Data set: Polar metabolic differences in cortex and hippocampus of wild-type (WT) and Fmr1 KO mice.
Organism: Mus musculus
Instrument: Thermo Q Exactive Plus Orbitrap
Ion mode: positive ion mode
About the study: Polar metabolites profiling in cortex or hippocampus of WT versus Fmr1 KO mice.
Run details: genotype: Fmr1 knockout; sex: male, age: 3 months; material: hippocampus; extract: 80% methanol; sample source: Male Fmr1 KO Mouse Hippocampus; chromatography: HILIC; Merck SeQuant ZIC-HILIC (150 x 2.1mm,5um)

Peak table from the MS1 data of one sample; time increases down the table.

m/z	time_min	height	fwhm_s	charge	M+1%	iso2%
103.746	11.35	1.5e5	20	-	-	-
984.233	11.35	1.4e5	11	-	-	-
190.157	11.35	1.1e5	13	-	-	-
189.169	11.35	1.1e5	14	-	-	-
884.841	11.37	9.3e5	13	-	-	-
606.084	11.37	9.0e5	17	1	20	-
840.499	11.37	5.3e5	22	-	-	-
884.419	11.37	4.7e5	22	-	-	-
934.220	11.37	4.5e5	14	-	-	-
840.399	11.37	4.4e5	19	-	-	-
988.233	11.37	4.2e5	20	1	76	-
990.054	11.37	3.2e5	16	-	-	-
883.946	11.37	2.5e5	17	-	-	-
252.073	11.37	2.5e5	14	-	-	-
883.685	11.37	2.0e5	17	-	-	-
109.856	11.37	1.6e5	20	-	-	-
185.128	11.37	1.1e5	9	-	-	-
527.034	11.39	4.6e5	16	-	-	-
989.818	11.39	3.5e5	24	1	97	-
930.607	11.39	2.8e5	9	-	-	-
935.053	11.39	2.6e5	24	-	-	-
985.759	11.39	2.6e5	10	-	-	-
935.277	11.39	1.4e5	9	-	-	-
934.165	11.42	6.0e5	23	-	-	-
932.998	11.42	4.3e5	24	-	-	-
369.249	11.42	1.8e5	19	-	-	-
989.410	11.42	1.3e5	17	-	-	-
218.150	11.44	7.8e5	22	-	-	-
191.139	11.44	4.0e5	19	-	-	-
434.140	11.44	3.1e5	13	-	-	-
932.553	11.44	2.3e5	29	-	-	-
672.697	11.49	1.1e6	6	-	-	-
672.787	11.49	1.1e6	13	-	-	-
693.625	11.49	9.2e5	17	-	-	-
792.749	11.49	7.6e5	20	-	-	-
739.331	11.49	5.9e5	16	-	-	-
822.034	11.49	5.4e5	13	-	-	-
693.905	11.49	3.8e5	22	-	-	-
739.299	11.49	3.7e5	13	-	-	-
672.940	11.49	2.3e5	9	-	-	-
